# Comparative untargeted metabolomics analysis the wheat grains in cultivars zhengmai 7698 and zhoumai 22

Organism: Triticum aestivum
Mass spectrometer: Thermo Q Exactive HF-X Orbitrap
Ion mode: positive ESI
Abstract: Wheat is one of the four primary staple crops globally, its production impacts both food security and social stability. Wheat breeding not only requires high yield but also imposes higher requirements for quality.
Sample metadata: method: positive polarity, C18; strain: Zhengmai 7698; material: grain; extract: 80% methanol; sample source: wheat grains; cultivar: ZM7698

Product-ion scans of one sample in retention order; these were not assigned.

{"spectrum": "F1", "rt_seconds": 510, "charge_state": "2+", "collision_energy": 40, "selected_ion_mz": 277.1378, "peak_list": [[293.054, 7], [277.137, 100], [260.209, 7], [196.112, 8], [156.036, 8], [149.012, 25], [147.031, 12], [135.116, 4], [131.002, 23], [121.102, 6], [119.086, 6], [112.991, 5], [107.086, 6], [105.070, 5], [98.976, 5], [95.086, 9], [93.070, 12], [81.070, 10], [79.055, 9], [69.070, 6], [67.055, 10], [56.965, 4]]}

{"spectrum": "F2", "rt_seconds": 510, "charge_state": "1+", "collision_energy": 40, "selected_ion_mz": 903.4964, "peak_list": [[903.496, 45], [710.053, 2], [709.880, 3], [483.336, 1], [461.204, 7], [305.001, 4], [300.973, 10], [286.990, 100], [268.979, 7], [179.881, 2], [148.180, 2], [142.948, 2], [124.937, 6], [69.901, 2], [64.960, 1]]}

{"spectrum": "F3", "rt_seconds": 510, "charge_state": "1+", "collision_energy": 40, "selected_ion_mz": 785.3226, "peak_list": [[300.943, 1], [185.077, 6], [184.112, 1], [184.073, 100], [125.000, 18], [104.107, 1], [98.984, 2], [87.100, 1], [86.097, 22], [71.074, 2], [60.082, 3]]}

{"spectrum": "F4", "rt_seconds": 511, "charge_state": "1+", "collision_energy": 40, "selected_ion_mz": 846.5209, "peak_list": [[778.540, 50], [760.813, 9], [611.101, 9], [300.978, 18], [300.942, 16], [215.059, 100], [184.074, 18], [146.982, 47], [86.097, 32]]}

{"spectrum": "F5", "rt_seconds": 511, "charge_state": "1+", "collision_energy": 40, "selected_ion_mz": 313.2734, "peak_list": [[313.274, 27], [300.062, 18], [299.256, 4], [299.062, 100], [297.045, 7], [284.031, 4], [283.030, 27], [281.051, 10], [268.000, 3], [266.999, 19], [265.021, 4], [245.149, 15], [109.101, 4], [95.086, 5], [91.058, 4], [90.977, 3], [85.103, 4], [81.071, 5], [73.048, 8], [71.087, 9], [60.082, 4], [57.071, 12]]}

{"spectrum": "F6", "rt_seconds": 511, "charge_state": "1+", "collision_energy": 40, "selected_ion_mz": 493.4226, "peak_list": [[493.422, 100], [461.285, 1], [425.129, 2], [357.147, 6], [300.960, 11], [288.922, 45], [285.196, 1], [220.935, 18], [158.964, 2], [90.977, 36], [63.995, 1], [62.982, 1], [62.934, 1], [57.952, 1], [53.057, 1]]}

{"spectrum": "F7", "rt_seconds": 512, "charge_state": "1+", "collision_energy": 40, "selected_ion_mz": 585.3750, "peak_list": [[585.376, 100], [459.894, 1], [459.186, 1], [382.128, 1], [381.123, 10], [318.656, 1], [313.136, 2], [300.962, 3], [246.152, 1], [245.149, 9], [226.952, 5], [182.147, 1], [158.965, 2], [90.977, 9], [65.043, 2], [65.039, 2]]}

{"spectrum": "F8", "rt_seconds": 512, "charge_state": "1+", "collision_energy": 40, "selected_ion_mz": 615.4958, "peak_list": [[615.493, 100], [583.356, 4], [443.025, 3], [300.986, 5], [300.944, 5], [260.269, 3], [183.891, 2], [68.055, 3]]}

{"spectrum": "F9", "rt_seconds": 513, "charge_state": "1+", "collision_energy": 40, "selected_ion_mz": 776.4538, "peak_list": [[473.197, 65], [471.181, 29], [455.188, 32], [453.171, 67], [383.819, 8], [337.205, 27], [335.188, 9], [319.194, 22], [317.179, 38], [300.969, 33], [228.979, 37], [210.969, 48], [192.958, 14], [184.074, 25], [172.953, 47], [154.942, 70], [136.931, 100], [56.966, 9]]}

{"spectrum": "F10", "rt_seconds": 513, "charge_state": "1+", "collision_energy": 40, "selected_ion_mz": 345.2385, "peak_list": [[345.239, 100], [300.980, 6], [300.939, 2], [84.960, 1], [76.978, 1], [55.040, 1]]}

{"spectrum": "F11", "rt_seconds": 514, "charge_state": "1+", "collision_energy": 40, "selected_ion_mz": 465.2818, "peak_list": [[465.277, 100], [447.287, 2], [354.196, 2], [300.985, 3], [300.946, 3], [64.978, 3]]}

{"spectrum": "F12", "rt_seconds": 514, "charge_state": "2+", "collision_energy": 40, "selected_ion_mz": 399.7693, "peak_list": [[479.334, 28], [478.329, 89], [353.236, 9], [340.224, 18], [339.221, 100], [338.209, 6], [337.205, 9], [322.214, 12], [321.210, 65], [320.198, 8], [319.188, 11], [313.204, 12], [300.974, 6], [216.043, 16], [184.074, 9], [163.016, 18], [142.939, 93], [125.000, 19], [86.097, 50], [71.073, 8], [57.071, 7], [56.966, 19]]}

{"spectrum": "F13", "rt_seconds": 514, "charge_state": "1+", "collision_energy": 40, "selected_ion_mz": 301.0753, "peak_list": [[301.079, 100], [245.079, 5], [214.022, 24], [213.998, 3]]}

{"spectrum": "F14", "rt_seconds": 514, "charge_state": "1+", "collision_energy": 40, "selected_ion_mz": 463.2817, "peak_list": [[437.305, 62], [419.291, 100], [300.981, 18], [300.944, 17], [299.062, 35], [275.007, 9], [235.016, 9], [225.044, 28], [223.065, 26], [215.770, 77], [199.092, 9], [190.223, 8], [189.052, 14], [188.044, 42], [167.056, 10], [165.942, 9], [159.043, 24], [128.954, 8], [90.978, 11], [81.071, 10], [73.048, 9], [64.978, 14]]}

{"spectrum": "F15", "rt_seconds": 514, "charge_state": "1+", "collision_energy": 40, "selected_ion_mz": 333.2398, "peak_list": [[333.240, 100], [305.178, 1], [301.215, 2], [301.140, 2], [301.076, 1], [300.982, 1], [300.941, 1], [264.961, 1], [135.003, 5]]}

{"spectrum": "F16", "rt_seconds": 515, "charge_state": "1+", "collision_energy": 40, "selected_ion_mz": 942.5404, "peak_list": [[806.565, 100], [710.227, 29], [444.366, 29], [300.986, 54], [300.938, 51], [265.800, 30], [166.009, 28], [146.982, 55], [86.097, 38], [81.070, 31]]}

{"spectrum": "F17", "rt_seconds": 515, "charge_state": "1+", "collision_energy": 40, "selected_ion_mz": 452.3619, "peak_list": [[300.978, 56], [300.944, 30], [210.969, 40], [186.065, 50], [172.953, 56], [154.942, 64], [136.931, 100], [90.977, 41], [81.070, 41]]}

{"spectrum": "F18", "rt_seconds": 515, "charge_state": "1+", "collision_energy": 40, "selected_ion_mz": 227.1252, "peak_list": [[227.123, 12], [215.275, 2], [158.964, 18], [90.977, 100]]}

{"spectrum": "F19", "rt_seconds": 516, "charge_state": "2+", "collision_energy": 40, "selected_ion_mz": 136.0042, "peak_list": [[224.594, 13], [217.022, 100], [208.570, 14], [182.882, 13], [121.798, 14], [97.041, 13], [86.913, 12], [78.167, 12], [71.952, 74], [71.376, 11], [62.371, 24], [62.157, 11]]}

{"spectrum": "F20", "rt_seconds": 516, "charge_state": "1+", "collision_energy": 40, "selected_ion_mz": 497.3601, "peak_list": [[497.355, 51], [483.342, 6], [466.338, 8], [465.334, 100], [455.216, 8], [352.355, 2], [317.177, 3], [300.986, 3], [300.946, 5], [292.928, 2], [234.951, 2], [224.942, 2], [213.914, 30], [195.003, 2], [184.075, 5], [156.955, 5], [104.107, 3], [90.977, 4], [86.097, 2], [81.070, 2], [64.978, 2]]}

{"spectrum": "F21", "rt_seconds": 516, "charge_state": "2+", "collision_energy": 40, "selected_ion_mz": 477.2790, "peak_list": [[477.274, 100], [449.145, 6], [349.661, 10], [349.159, 36], [338.166, 10], [335.185, 5], [317.179, 34], [300.981, 5], [214.176, 19], [170.995, 6], [163.016, 6], [158.995, 6], [124.999, 5], [124.936, 6], [110.974, 5], [98.976, 7], [95.086, 9], [90.976, 6], [86.097, 15], [85.028, 6], [81.070, 5], [67.054, 5]]}

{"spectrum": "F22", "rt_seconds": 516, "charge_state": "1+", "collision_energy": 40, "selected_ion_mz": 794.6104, "peak_list": [[794.612, 100], [611.465, 1], [529.047, 1], [494.304, 1], [484.326, 4], [428.186, 1], [300.980, 1], [300.942, 1], [296.075, 1], [215.175, 3], [215.148, 3], [195.003, 1], [170.981, 1], [86.097, 2]]}

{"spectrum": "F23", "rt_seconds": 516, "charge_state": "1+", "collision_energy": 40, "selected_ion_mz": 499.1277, "peak_list": [[499.127, 100], [467.344, 4], [466.335, 6], [456.218, 2], [400.826, 1], [362.924, 2], [300.982, 1], [300.948, 2], [294.936, 1], [228.164, 1], [226.951, 41], [226.926, 1], [216.181, 4], [216.155, 5], [164.929, 1], [158.964, 16], [108.023, 1], [101.140, 1], [90.977, 41]]}

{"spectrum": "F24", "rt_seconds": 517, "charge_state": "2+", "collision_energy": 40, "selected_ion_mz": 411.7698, "peak_list": [[505.347, 15], [504.344, 66], [503.332, 22], [502.329, 60], [351.220, 7], [340.224, 12], [339.220, 71], [338.208, 16], [337.205, 72], [322.214, 8], [321.210, 49], [320.198, 21], [319.194, 100], [184.073, 9], [180.957, 9], [163.015, 26], [125.000, 23], [95.086, 7], [86.097, 70], [81.071, 7], [71.074, 10], [67.055, 6]]}

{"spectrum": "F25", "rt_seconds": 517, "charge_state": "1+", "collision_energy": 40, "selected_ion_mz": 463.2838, "peak_list": [[437.304, 27], [419.292, 52], [337.164, 28], [300.981, 31], [299.061, 23], [281.349, 19], [225.044, 50], [223.063, 20], [214.050, 27], [214.011, 100], [213.976, 32], [213.941, 18], [199.094, 17], [189.053, 18], [188.045, 72], [171.063, 23], [164.930, 19], [127.036, 27], [111.042, 36], [86.097, 21], [73.047, 21], [64.978, 29]]}

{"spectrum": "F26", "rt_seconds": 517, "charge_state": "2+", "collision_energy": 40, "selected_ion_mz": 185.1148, "peak_list": [[300.983, 5], [300.941, 4], [185.115, 100], [170.957, 2], [157.101, 2], [153.054, 5], [153.018, 3], [152.947, 3], [143.086, 2], [138.989, 3], [129.069, 2], [126.055, 2], [126.003, 2], [125.060, 3], [125.023, 2], [125.000, 2], [120.979, 4], [106.963, 3], [88.953, 32], [87.100, 5], [62.505, 2], [62.502, 2]]}

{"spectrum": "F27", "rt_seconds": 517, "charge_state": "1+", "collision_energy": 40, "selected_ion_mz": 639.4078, "peak_list": [[639.405, 100], [553.299, 4], [459.187, 13], [375.201, 2], [300.974, 4], [287.145, 2], [286.990, 11], [271.151, 2], [243.121, 3], [242.173, 1], [215.872, 12], [215.847, 4], [199.093, 3], [171.062, 3], [155.067, 4], [127.036, 3], [111.042, 4], [86.097, 1], [71.042, 3]]}

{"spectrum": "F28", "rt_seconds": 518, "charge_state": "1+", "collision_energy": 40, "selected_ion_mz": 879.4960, "peak_list": [[879.496, 37], [709.607, 2], [696.856, 1], [461.203, 5], [441.686, 1], [437.206, 2], [305.000, 4], [300.998, 2], [300.945, 4], [287.994, 2], [286.990, 100], [283.018, 2], [268.980, 6], [249.061, 1], [191.777, 1], [175.896, 1], [166.145, 1], [142.949, 3], [124.938, 7]]}

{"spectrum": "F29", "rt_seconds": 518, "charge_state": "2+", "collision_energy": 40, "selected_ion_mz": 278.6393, "peak_list": [[317.179, 22], [278.639, 100], [269.634, 12], [240.099, 16], [232.928, 10], [219.057, 8], [201.047, 9], [184.073, 31], [157.538, 31], [149.023, 8], [148.532, 22], [138.530, 14], [131.002, 8], [129.524, 31], [125.000, 8], [120.519, 6], [112.991, 14], [104.107, 25], [86.097, 14], [81.070, 6], [67.055, 7], [56.966, 9]]}

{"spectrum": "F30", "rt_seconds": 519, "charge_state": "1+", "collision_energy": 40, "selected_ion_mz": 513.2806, "peak_list": [[513.282, 100], [481.325, 5], [384.025, 2], [337.274, 2], [300.947, 3], [272.848, 2], [247.873, 2], [184.073, 4], [164.930, 2], [104.106, 6], [95.085, 3], [90.977, 5], [86.097, 3], [81.070, 3], [67.055, 2], [57.029, 2], [56.965, 2]]}

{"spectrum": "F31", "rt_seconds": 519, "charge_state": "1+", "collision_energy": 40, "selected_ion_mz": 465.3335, "peak_list": [[465.339, 100], [300.979, 1], [300.945, 1], [216.933, 1], [215.179, 1], [215.153, 5], [181.220, 1], [133.086, 1]]}

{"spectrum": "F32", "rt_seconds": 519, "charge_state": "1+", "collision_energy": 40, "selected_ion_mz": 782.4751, "peak_list": [[723.492, 6], [599.500, 6], [577.524, 1], [461.203, 2], [459.192, 1], [216.762, 2], [184.073, 100], [146.982, 14], [125.000, 16], [124.938, 2], [104.106, 1], [98.985, 2], [95.086, 2], [86.097, 28], [83.086, 1], [81.070, 2], [71.073, 3], [69.070, 2], [67.054, 1], [60.081, 3], [57.070, 2], [55.054, 1]]}

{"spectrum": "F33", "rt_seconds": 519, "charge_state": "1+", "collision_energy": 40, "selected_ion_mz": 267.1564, "peak_list": [[267.156, 100], [203.071, 1], [136.061, 3], [118.996, 1], [97.101, 1], [95.086, 2], [83.086, 1], [69.071, 2], [56.965, 1]]}

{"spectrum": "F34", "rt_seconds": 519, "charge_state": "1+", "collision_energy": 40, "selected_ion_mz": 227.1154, "peak_list": [[215.844, 2], [158.964, 18], [102.092, 2], [90.977, 100], [88.076, 3], [57.071, 2]]}

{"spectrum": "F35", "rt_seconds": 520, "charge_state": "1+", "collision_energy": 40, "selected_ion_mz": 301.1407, "peak_list": [[301.141, 100], [245.079, 2]]}

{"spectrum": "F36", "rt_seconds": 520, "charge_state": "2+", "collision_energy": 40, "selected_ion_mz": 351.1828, "peak_list": [[351.181, 37], [342.179, 9], [337.205, 75], [321.228, 10], [319.194, 100], [295.087, 10], [282.905, 13], [277.076, 9], [217.056, 8], [213.401, 25], [211.044, 7], [201.061, 8], [187.045, 8], [175.045, 11], [133.035, 15], [95.086, 10], [90.977, 19], [81.070, 18], [69.071, 12], [67.055, 15], [56.966, 9], [55.055, 7]]}

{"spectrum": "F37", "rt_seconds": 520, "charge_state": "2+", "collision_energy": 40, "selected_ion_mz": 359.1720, "peak_list": [[359.172, 100], [319.194, 4], [293.054, 10], [278.647, 4], [278.146, 15], [228.057, 3], [219.052, 3], [203.023, 3], [191.022, 3], [158.997, 5], [156.036, 5], [149.012, 9], [147.031, 9], [131.002, 17], [112.991, 3], [98.976, 5], [97.029, 3], [95.086, 5], [81.070, 7], [73.029, 3], [69.071, 3], [67.055, 8]]}

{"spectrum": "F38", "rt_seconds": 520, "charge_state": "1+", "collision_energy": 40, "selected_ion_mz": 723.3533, "peak_list": [[723.351, 35], [599.499, 35], [577.518, 9], [461.123, 52], [443.112, 14], [421.131, 100], [300.960, 11], [299.071, 9], [281.062, 5], [267.046, 10], [259.078, 27], [146.982, 48], [137.018, 4], [135.003, 6], [116.992, 7], [104.993, 19], [95.086, 4], [83.086, 4], [81.070, 4], [67.055, 4], [57.071, 5], [55.055, 4]]}

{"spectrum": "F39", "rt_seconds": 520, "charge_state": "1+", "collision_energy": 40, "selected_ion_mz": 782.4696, "peak_list": [[723.494, 5], [599.502, 5], [461.204, 2], [300.956, 2], [184.073, 100], [146.982, 11], [125.000, 18], [124.938, 1], [104.107, 2], [98.985, 2], [95.086, 2], [86.097, 26], [81.070, 1], [71.073, 3], [69.070, 1], [60.081, 3], [57.070, 1]]}

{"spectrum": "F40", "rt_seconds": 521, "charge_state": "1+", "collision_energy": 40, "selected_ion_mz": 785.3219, "peak_list": [[300.958, 1], [185.077, 7], [184.073, 100], [125.000, 15], [104.107, 1], [98.985, 2], [87.100, 1], [86.097, 19], [71.074, 2], [60.081, 4]]}

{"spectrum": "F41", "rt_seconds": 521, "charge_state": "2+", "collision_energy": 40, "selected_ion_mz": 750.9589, "peak_list": [[784.582, 7], [750.960, 55], [717.337, 16], [691.429, 7], [504.345, 6], [502.329, 8], [337.204, 7], [321.049, 14], [319.195, 9], [293.054, 12], [279.039, 8], [275.045, 6], [261.028, 9], [213.715, 36], [185.077, 6], [184.073, 100], [170.996, 14], [158.996, 14], [146.981, 14], [125.000, 21], [112.991, 8], [104.107, 6]]}

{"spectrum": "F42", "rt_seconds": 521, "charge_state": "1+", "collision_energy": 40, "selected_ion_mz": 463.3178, "peak_list": [[463.312, 100], [445.304, 1], [438.132, 1], [377.192, 1], [337.162, 1], [307.314, 1], [300.985, 2], [300.942, 2], [299.061, 1], [290.255, 1], [283.027, 1], [215.087, 1], [199.094, 1], [171.064, 1], [136.932, 1], [127.037, 1], [111.042, 1], [95.085, 1], [81.070, 1], [69.070, 1], [64.978, 1]]}

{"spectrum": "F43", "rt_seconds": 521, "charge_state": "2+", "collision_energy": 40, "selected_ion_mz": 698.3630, "peak_list": [[618.336, 15], [617.838, 50], [617.336, 95], [536.309, 14], [359.674, 30], [359.172, 100], [319.194, 20], [311.065, 14], [300.968, 31], [293.053, 32], [278.647, 12], [278.146, 38], [228.058, 18], [219.052, 11], [197.119, 17], [158.997, 10], [156.036, 14], [149.012, 30], [147.031, 27], [131.002, 35], [98.976, 13], [97.029, 12]]}

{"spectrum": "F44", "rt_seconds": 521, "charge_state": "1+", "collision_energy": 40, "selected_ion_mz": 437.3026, "peak_list": [[437.298, 100], [430.842, 1], [303.120, 2], [300.980, 2], [300.941, 2], [291.005, 1], [287.188, 3], [261.175, 2], [243.162, 4], [241.147, 3], [214.237, 18], [102.879, 1], [93.070, 1], [65.036, 1], [56.965, 2]]}

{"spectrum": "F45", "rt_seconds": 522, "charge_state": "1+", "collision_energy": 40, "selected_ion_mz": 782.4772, "peak_list": [[723.494, 4], [599.501, 4], [461.203, 2], [300.982, 1], [184.073, 100], [146.982, 8], [125.000, 18], [124.937, 1], [104.108, 1], [98.985, 2], [95.086, 1], [86.097, 26], [81.070, 1], [71.074, 3], [60.081, 4], [57.070, 1]]}

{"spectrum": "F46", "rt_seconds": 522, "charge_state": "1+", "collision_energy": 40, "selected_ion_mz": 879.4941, "peak_list": [[879.495, 36], [857.024, 1], [710.451, 1], [710.205, 1], [570.210, 2], [461.204, 6], [437.204, 4], [433.942, 1], [329.978, 1], [305.000, 4], [301.003, 2], [300.947, 4], [286.990, 100], [268.979, 6], [142.947, 3], [124.937, 6], [81.071, 1]]}

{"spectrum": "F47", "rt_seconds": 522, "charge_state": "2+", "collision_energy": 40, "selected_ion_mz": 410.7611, "peak_list": [[504.344, 22], [503.333, 12], [502.329, 66], [443.256, 4], [351.221, 8], [339.221, 22], [338.209, 8], [337.205, 65], [321.210, 15], [320.198, 13], [319.194, 100], [270.641, 5], [198.968, 4], [184.073, 7], [180.957, 4], [163.015, 17], [125.000, 16], [95.086, 5], [86.097, 45], [81.070, 6], [71.074, 7], [67.055, 5]]}

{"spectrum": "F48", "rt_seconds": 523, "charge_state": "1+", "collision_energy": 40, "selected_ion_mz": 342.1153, "peak_list": [[342.116, 100], [328.188, 2], [310.177, 1], [300.967, 3], [284.196, 1], [203.009, 1], [181.051, 1], [160.040, 1], [90.977, 2], [57.070, 1], [56.966, 1]]}

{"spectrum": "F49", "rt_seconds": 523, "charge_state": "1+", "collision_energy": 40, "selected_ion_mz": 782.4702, "peak_list": [[723.495, 4], [599.499, 3], [461.202, 1], [184.073, 100], [146.982, 7], [125.000, 19], [104.107, 1], [98.984, 2], [95.086, 1], [86.097, 27], [81.070, 1], [71.074, 3], [67.055, 1], [60.081, 4], [57.070, 1]]}

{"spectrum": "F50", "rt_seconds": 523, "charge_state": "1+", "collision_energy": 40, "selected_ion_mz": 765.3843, "peak_list": [[765.381, 100], [671.729, 6], [603.335, 59], [581.142, 6], [549.878, 6], [543.759, 6], [514.813, 6], [460.253, 20], [459.246, 23], [458.236, 19], [457.232, 20], [365.104, 24], [300.948, 17], [214.048, 98], [214.026, 7], [203.053, 18], [120.966, 7]]}

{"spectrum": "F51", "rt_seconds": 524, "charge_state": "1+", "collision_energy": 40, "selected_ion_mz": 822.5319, "peak_list": [[764.463, 14], [763.466, 94], [724.320, 8], [710.872, 13], [639.479, 11], [631.418, 8], [615.354, 10], [300.988, 19], [300.945, 28], [162.956, 85], [148.184, 8], [86.097, 100], [71.074, 20]]}

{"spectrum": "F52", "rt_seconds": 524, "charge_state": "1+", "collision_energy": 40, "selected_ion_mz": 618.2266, "peak_list": [[618.228, 100], [329.925, 13], [300.954, 68], [184.074, 40], [110.975, 13], [104.108, 26], [89.000, 13]]}

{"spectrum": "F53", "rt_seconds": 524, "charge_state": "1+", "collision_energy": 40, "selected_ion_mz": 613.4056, "peak_list": [[613.406, 100], [300.983, 3], [300.942, 3], [214.123, 12], [214.097, 5]]}

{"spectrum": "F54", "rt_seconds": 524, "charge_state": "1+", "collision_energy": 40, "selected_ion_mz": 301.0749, "peak_list": [[301.079, 100], [245.079, 5]]}

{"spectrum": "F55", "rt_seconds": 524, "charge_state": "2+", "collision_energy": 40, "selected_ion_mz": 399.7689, "peak_list": [[479.332, 32], [478.329, 94], [353.235, 12], [340.224, 15], [339.220, 100], [322.214, 11], [321.210, 63], [320.198, 10], [319.192, 12], [313.204, 14], [311.295, 16], [300.964, 11], [213.449, 21], [213.423, 18], [163.016, 20], [125.000, 20], [109.065, 24], [97.065, 21], [95.086, 11], [86.097, 54], [71.073, 9], [56.965, 19]]}

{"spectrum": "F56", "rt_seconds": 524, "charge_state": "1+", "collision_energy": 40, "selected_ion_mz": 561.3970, "peak_list": [[561.398, 100], [547.330, 1], [473.196, 1], [459.123, 1], [356.910, 1], [337.207, 1], [319.194, 1], [300.959, 3], [288.922, 19], [220.934, 9], [186.028, 1], [122.903, 1], [90.977, 17], [84.960, 1], [64.978, 1], [61.038, 1]]}

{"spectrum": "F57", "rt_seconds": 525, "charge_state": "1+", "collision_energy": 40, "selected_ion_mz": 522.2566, "peak_list": [[522.256, 100], [479.214, 4], [461.204, 13], [337.273, 8], [325.211, 1], [216.910, 2], [198.974, 3], [185.990, 17], [184.073, 1], [176.992, 2], [167.980, 41], [142.948, 14], [124.937, 62], [104.107, 1], [95.086, 1], [81.070, 1], [69.070, 1], [67.055, 1], [62.982, 1], [58.030, 2], [58.026, 3], [55.055, 1]]}

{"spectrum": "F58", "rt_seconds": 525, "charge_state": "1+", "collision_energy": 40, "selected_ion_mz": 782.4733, "peak_list": [[723.492, 3], [599.500, 3], [213.958, 2], [213.931, 2], [184.073, 100], [146.982, 6], [125.000, 18], [104.107, 2], [98.984, 2], [95.086, 1], [86.097, 24], [71.074, 3], [60.081, 4]]}

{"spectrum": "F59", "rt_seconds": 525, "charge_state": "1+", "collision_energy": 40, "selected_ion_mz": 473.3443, "peak_list": [[473.345, 100], [456.193, 2], [455.187, 12], [431.217, 2], [399.163, 2], [359.172, 1], [337.205, 9], [320.198, 1], [319.194, 11], [228.978, 7], [213.937, 3], [210.968, 9], [200.952, 5], [195.003, 2], [192.958, 3], [190.964, 2], [172.952, 11], [154.942, 19], [136.931, 19], [118.921, 2], [64.978, 5], [56.966, 2]]}

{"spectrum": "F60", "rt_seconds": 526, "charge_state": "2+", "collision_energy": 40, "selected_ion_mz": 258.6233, "peak_list": [[474.198, 17], [473.197, 82], [455.187, 43], [337.205, 20], [319.194, 38], [245.229, 100], [244.113, 11], [228.979, 18], [227.053, 29], [214.490, 35], [210.968, 22], [172.952, 29], [154.942, 49], [136.931, 56], [105.073, 23], [93.037, 30], [91.058, 44], [77.042, 31], [75.027, 34], [73.047, 38], [61.011, 13], [59.032, 60]]}

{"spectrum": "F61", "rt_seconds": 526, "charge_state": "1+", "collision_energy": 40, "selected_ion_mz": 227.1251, "peak_list": [[227.123, 12], [158.964, 19], [102.092, 1], [90.977, 100], [88.076, 2], [57.071, 1]]}

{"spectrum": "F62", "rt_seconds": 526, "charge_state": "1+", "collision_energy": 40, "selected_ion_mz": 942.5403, "peak_list": [[806.565, 78], [747.491, 18], [449.845, 15], [399.345, 12], [300.977, 18], [300.944, 13], [294.205, 14], [217.031, 100], [146.981, 27], [86.097, 20]]}

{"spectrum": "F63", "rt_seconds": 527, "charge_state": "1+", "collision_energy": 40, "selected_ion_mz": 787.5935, "peak_list": [[787.600, 4], [464.221, 2], [463.224, 3], [462.208, 2], [461.204, 2], [300.961, 3], [213.770, 10], [187.082, 4], [186.078, 24], [185.077, 32], [184.073, 100], [127.004, 4], [126.003, 3], [125.000, 21], [124.938, 4], [104.107, 2], [98.985, 3], [87.100, 6], [86.097, 26], [71.073, 2], [60.082, 4]]}
